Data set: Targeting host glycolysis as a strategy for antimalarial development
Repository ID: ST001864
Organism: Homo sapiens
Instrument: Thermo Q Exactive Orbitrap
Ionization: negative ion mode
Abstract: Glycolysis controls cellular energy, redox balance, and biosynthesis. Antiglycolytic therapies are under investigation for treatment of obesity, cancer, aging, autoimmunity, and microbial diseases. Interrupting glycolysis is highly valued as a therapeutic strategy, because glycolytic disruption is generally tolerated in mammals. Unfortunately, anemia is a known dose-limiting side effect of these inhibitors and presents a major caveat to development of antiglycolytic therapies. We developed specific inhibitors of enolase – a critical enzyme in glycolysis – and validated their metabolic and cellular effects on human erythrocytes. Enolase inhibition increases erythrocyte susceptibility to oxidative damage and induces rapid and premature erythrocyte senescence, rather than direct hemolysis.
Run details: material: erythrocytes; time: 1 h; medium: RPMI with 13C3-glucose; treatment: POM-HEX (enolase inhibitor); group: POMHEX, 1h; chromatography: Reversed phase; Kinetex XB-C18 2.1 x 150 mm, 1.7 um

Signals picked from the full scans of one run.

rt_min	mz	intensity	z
0.04	85.003	7.9e5	-
0.08	83.023	1.1e6	-
0.10	85.003	8.2e5	-
0.12	75.007	8.2e5	-
0.13	68.012	1.5e6	-
0.13	83.023	1.3e6	-
0.13	74.023	2.6e5	-
0.19	83.023	1.3e6	-
0.19	141.015	8.1e5	-
0.19	75.007	7.9e5	-
0.19	74.023	2.5e5	-
0.19	91.028	1.0e5	-
0.19	145.050	9.0e3	-
0.22	83.023	1.0e6	-
0.26	60.018	2.7e4	-
0.27	275.966	8.3e3	-
0.30	116.042	8.3e3	-
0.33	60.016	1.6e6	1
0.33	89.023	5.3e5	-
0.33	91.028	9.8e4	-
0.33	136.050	9.0e4	-
0.34	83.023	1.1e6	-
0.38	85.003	8.4e5	-
0.38	91.028	9.7e4	-
0.39	159.065	9.3e3	-
0.42	127.075	8.7e3	-
0.43	241.074	9.3e3	-
0.44	60.016	1.3e6	1
0.44	115.038	1.2e5	-
0.47	142.974	8.4e3	-
0.48	60.016	1.4e6	-
0.48	74.023	2.3e5	-
0.48	152.045	5.9e4	-
0.48	116.919	8.3e3	-
0.50	68.012	1.4e6	-
0.50	83.023	1.2e6	-
0.50	75.007	7.5e5	-
0.50	112.984	3.9e5	1
0.52	68.994	1.1e5	-
0.52	60.987	9.5e3	-
0.53	60.016	1.5e6	1
0.53	83.023	1.1e6	-
0.53	136.050	9.5e4	-
0.55	185.081	8.6e3	-
0.57	60.018	2.7e4	-
0.59	83.023	1.2e6	-
0.59	75.007	7.3e5	-
0.59	108.019	1.5e5	-
0.61	60.016	1.6e6	-
0.63	75.007	7.8e5	-
0.63	109.039	2.9e5	-
0.63	74.023	2.4e5	-
0.63	91.028	9.5e4	-
0.63	152.045	5.9e4	-
0.63	95.979	1.0e4	-
0.63	183.102	9.7e3	-
0.63	173.056	9.4e3	-
0.63	130.094	8.8e3	-
0.63	328.058	8.6e3	-
0.63	116.931	8.5e3	-
0.64	83.023	1.2e6	-
0.64	98.023	7.4e5	-
0.67	83.023	1.2e6	-
0.68	68.012	1.4e6	-
0.68	73.039	8.3e3	-
0.70	60.016	1.4e6	-
0.70	68.013	1.3e6	-
0.70	61.987	4.7e5	-
0.72	203.082	1.7e5	1
0.72	97.028	8.8e3	-
0.73	68.012	1.6e6	-
0.73	112.984	3.7e5	-
0.73	162.102	8.5e3	-
0.74	60.016	1.6e6	-
0.74	143.990	9.6e3	-
0.74	219.098	9.1e3	-
0.74	115.030	8.9e3	-
0.74	159.938	8.8e3	-
0.76	83.023	1.2e6	-
0.77	91.028	1.0e5	-
0.77	185.081	8.7e3	-
0.81	83.023	1.2e6	-
0.81	87.043	1.4e5	-
0.81	208.061	9.7e3	-
0.81	106.917	8.6e3	-
0.82	68.012	1.5e6	-
0.82	85.003	8.4e5	-
0.82	75.007	8.0e5	-
0.82	98.023	7.3e5	-
0.82	72.991	4.6e5	-
0.82	65.997	3.2e5	-
0.82	109.039	2.9e5	-
0.82	143.106	1.6e5	-
0.84	89.023	5.1e5	-
0.85	68.012	1.5e6	-
0.85	83.023	1.2e6	-
0.85	74.023	2.6e5	-
0.85	134.895	9.8e3	-
0.85	338.060	9.8e3	-
0.85	109.022	8.4e3	-
0.86	60.018	2.7e4	-
0.86	61.019	1.7e4	-
0.87	83.023	1.1e6	-
0.87	112.984	3.0e5	-
0.87	210.921	9.9e3	-
0.90	85.003	8.0e5	-
0.90	75.007	7.8e5	-
0.91	241.074	8.6e3	-
0.91	232.869	8.6e3	-
0.93	143.990	8.7e3	-
0.93	175.995	8.3e3	-
0.99	155.070	9.8e3	-
1.00	75.007	7.5e5	-
1.00	91.028	9.6e4	-
1.02	136.050	8.9e4	-
1.02	210.921	8.3e3	-
1.03	167.056	8.3e3	-
1.06	108.019	1.4e5	-
1.07	83.023	1.2e6	-
1.07	85.003	7.9e5	-
1.07	98.023	6.7e5	-
1.07	109.039	2.8e5	-
1.07	118.925	2.4e4	-
1.07	173.117	9.2e3	-
1.07	164.034	8.3e3	-
1.08	143.106	1.5e5	-
1.10	136.890	1.1e6	-
1.10	89.023	9.0e5	-
1.10	211.928	9.2e4	-
1.10	611.144	8.3e4	-
1.10	210.930	6.6e4	-
1.10	354.061	6.1e4	-
1.10	168.027	5.1e4	-
1.10	264.952	3.1e4	-
1.11	134.893	7.7e6	-
1.11	197.807	1.0e6	-
1.11	135.893	8.3e5	-
1.11	195.810	7.7e5	-
1.11	199.804	4.5e5	-
1.11	132.899	4.2e5	-
1.11	137.890	2.8e5	-
1.11	201.801	1.1e5	-
1.11	425.080	7.3e4	-
1.11	305.068	6.3e4	-
1.11	138.889	6.1e4	-
1.11	213.925	3.3e4	-
1.12	146.044	4.9e6	1
1.12	132.029	4.6e6	1
1.12	195.050	4.3e6	1
1.12	163.839	1.3e6	-
1.12	165.836	1.1e6	-
1.12	92.926	8.1e5	-
1.12	162.841	6.0e5	-
1.12	191.055	5.8e5	-
1.12	94.923	5.5e5	-
1.12	164.838	5.3e5	-
1.12	165.039	4.6e5	-
1.12	167.833	3.9e5	-
1.12	166.834	2.1e5	-
1.12	318.076	1.8e5	-
1.12	259.022	1.5e5	-
1.12	102.054	1.2e5	-
1.12	171.005	1.1e5	-
1.12	203.066	1.1e5	-
1.12	261.028	1.0e5	-
1.12	250.093	8.8e4	-
1.12	152.045	8.8e4	-
1.12	133.013	8.7e4	-
1.12	267.072	8.7e4	-
1.12	317.146	7.4e4	-
1.12	147.028	5.9e4	-
1.12	272.089	5.7e4	-
1.12	171.040	5.6e4	-
1.12	261.038	4.8e4	-
1.12	260.088	4.0e4	-
1.12	160.060	3.4e4	-
1.13	128.034	6.8e5	1
1.13	142.971	5.0e5	-
1.13	177.039	4.4e5	-
1.13	160.841	3.9e5	-
1.13	290.088	3.7e5	-
1.13	162.838	3.4e5	-
1.13	189.988	1.6e5	-
1.13	236.077	1.4e5	-
1.13	99.924	1.3e5	-
1.13	115.002	1.0e5	-
1.13	202.929	9.1e4	-
1.13	209.066	5.6e4	-
1.13	161.011	5.0e4	-
1.14	96.920	1.5e6	-
1.14	316.722	8.9e5	-
1.14	318.720	7.0e5	-
1.14	150.885	6.4e5	-
1.14	152.882	6.0e5	-
1.14	166.859	5.8e5	-
1.14	131.045	5.7e5	-
1.14	182.833	4.2e5	-
1.14	184.831	4.2e5	-
1.14	104.033	3.7e5	-
1.14	88.986	1.5e5	-
